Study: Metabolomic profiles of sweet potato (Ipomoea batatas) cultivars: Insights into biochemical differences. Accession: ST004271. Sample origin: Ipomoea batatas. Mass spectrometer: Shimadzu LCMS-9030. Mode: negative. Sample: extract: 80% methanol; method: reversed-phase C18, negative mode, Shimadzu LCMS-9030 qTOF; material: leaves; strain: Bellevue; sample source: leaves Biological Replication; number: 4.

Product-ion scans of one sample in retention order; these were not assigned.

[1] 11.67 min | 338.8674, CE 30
strong (>30%): 102.9478

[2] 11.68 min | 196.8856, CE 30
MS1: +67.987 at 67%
strong (>30%): 152.8963

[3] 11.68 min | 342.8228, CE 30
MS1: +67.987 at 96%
strong (>30%): 152.8938

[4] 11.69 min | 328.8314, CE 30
strong (>30%): 138.9085

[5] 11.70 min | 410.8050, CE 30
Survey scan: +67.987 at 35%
strong (>30%): 218.1586

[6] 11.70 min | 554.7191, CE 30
strong (>30%): 411.0249

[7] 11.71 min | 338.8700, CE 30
strong (>30%): 130.8897

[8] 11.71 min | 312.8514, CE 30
strong (>30%): 136.9087

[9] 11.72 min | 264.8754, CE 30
strong (>30%): 152.8932

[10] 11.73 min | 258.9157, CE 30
strong (>30%): 102.9486

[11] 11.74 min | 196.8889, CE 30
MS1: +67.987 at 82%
strong (>30%): 152.8943

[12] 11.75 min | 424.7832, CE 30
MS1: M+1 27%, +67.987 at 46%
strong (>30%): 250.8394 268.8511

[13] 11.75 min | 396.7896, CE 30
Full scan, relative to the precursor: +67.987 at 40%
strong (>30%): 134.4715

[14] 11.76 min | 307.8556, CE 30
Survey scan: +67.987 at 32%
strong (>30%): 129.8797

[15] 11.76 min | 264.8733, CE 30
strong (>30%): 152.8937

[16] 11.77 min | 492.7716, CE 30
strong (>30%): 360.8864

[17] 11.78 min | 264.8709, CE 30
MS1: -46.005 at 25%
strong (>30%): 152.8956

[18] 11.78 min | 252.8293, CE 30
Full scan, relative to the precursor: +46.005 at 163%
strong (>30%): 235.8941

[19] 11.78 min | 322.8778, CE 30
strong (>30%): 102.9490 146.9411
medium (5-30%): 103.1839

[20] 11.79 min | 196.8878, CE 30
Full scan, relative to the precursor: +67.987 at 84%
strong (>30%): 152.8959

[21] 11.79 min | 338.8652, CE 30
strong (>30%): 102.9487

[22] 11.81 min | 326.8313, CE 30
strong (>30%): 102.9483 136.9092

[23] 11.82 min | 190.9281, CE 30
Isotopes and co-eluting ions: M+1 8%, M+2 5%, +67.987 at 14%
strong (>30%): 102.9484

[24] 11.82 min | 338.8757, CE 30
strong (>30%): 104.0032 130.8883 171.6837

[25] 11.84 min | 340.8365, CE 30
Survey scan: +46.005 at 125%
strong (>30%): 262.4909 271.6390 289.2049 329.9315

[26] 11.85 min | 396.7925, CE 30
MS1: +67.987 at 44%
strong (>30%): 293.1825

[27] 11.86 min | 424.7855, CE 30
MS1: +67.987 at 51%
strong (>30%): 250.8417 268.8495
medium (5-30%): 155.1825 198.4625

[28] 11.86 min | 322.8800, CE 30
strong (>30%): 102.9486

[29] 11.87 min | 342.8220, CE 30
strong (>30%): 152.8955 208.8356

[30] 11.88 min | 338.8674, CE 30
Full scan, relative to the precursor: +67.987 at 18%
strong (>30%): 130.8888 174.8770
